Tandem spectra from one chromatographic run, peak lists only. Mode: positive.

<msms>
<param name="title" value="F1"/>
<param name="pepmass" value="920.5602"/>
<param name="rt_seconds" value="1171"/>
<masses>105.069 282.210 299.258 309.135 361.137 374.142 426.113 431.362 484.351 565.274 651.282 663.368 834.730 872.722</masses>
<heights>500 511 532 564 606 447 458 532 458 542 458 1000 532 511</heights>
</msms>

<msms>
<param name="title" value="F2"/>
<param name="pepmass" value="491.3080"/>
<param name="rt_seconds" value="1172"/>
<masses>91.048 103.050 105.068 121.061 271.163 299.145 354.248 366.262 371.137 416.042 437.171 455.154 489.359 491.309</masses>
<heights>151 150 1000 272 139 83 85 95 90 85 83 90 208 111</heights>
</msms>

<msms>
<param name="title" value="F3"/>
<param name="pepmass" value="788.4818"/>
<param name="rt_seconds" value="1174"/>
<masses>103.055 104.055 105.070 121.066 133.085 269.156 432.245 445.266 667.413 771.448 771.666 772.452 773.446 788.479</masses>
<heights>47 27 220 284 36 51 36 30 27 285 26 226 93 1000</heights>
</msms>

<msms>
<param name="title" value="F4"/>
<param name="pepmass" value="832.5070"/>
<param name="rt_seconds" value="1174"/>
<masses>105.068 106.068 107.048 121.061 133.091 134.095 148.082 314.165 409.244 712.381 722.256 815.489 816.480 832.505</masses>
<heights>760 271 118 266 86 101 115 90 116 89 96 165 387 1000</heights>
</msms>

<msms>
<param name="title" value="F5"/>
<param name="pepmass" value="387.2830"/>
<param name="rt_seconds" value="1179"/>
<masses>102.051 107.078 129.040 130.058 288.137 324.134 326.278 341.286 342.294 352.247 353.253 369.282 372.167 385.284</masses>
<heights>299 333 274 279 274 254 254 428 672 358 473 428 244 1000</heights>
</msms>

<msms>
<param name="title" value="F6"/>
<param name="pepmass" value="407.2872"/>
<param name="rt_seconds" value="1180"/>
<masses>95.082 105.065 107.080 109.103 123.071 126.090 315.162 337.242 355.262 373.269 388.265 389.268 405.241 405.334</masses>
<heights>691 379 237 311 157 347 178 131 1000 475 146 182 150 163</heights>
</msms>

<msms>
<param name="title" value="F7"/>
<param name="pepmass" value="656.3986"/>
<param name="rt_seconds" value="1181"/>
<masses>95.082 105.068 109.030 109.103 121.061 269.159 299.258 300.260 313.187 317.268 318.269 639.371 640.376 656.400</masses>
<heights>26 123 36 37 31 21 692 126 27 1000 154 127 68 139</heights>
</msms>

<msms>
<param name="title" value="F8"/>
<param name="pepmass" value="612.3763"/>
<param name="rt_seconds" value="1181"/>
<masses>103.051 105.068 121.060 131.084 269.153 288.246 295.174 309.183 489.278 491.281 595.343 596.344 597.355 612.376</masses>
<heights>95 936 155 86 219 98 87 81 76 257 1000 360 106 726</heights>
</msms>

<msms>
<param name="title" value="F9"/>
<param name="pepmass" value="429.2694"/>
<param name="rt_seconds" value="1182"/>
<masses>93.068 101.950 119.081 265.139 268.092 281.128 298.052 310.221 343.115 356.256 393.311 411.252 427.298 429.272</masses>
<heights>57 40 88 40 44 49 58 43 40 52 40 48 63 1000</heights>
</msms>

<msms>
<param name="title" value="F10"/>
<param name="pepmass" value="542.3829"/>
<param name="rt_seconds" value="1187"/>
<masses>101.058 318.154 321.258 339.250 422.188 427.160 441.324 459.345 464.281 469.328 470.321 487.349 525.363 540.257</masses>
<heights>1000 173 176 176 198 184 195 604 821 556 260 274 217 260</heights>
</msms>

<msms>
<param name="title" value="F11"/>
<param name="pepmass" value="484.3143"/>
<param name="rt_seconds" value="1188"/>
<masses>105.078 107.071 121.044 126.015 273.068 286.154 307.193 447.269 464.282 465.257 466.294 467.293 468.307 482.406</masses>
<heights>90 85 85 89 85 94 110 87 83 95 1000 129 114 144</heights>
</msms>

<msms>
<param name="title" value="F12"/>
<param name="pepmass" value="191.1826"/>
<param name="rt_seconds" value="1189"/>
<masses>91.045 93.060 95.029 103.057 105.066 107.081 109.100 113.120 116.058 117.065 118.065 120.060 130.109 182.998</masses>
<heights>328 305 206 328 1000 351 92 183 313 328 206 198 305 107</heights>
</msms>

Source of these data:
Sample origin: Bacillus
Mass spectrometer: micrOTOF-Q II
Sample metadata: medium: A1 liquid medium; method: C18 reverse phase, ESI positive, micrOTOF-Q II; insecticidal activity class: C; extract: ethyl acetate; setting: marine, Antarctica; material: bacterial culture extract
Data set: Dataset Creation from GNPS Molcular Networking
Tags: Marine, Bacteria
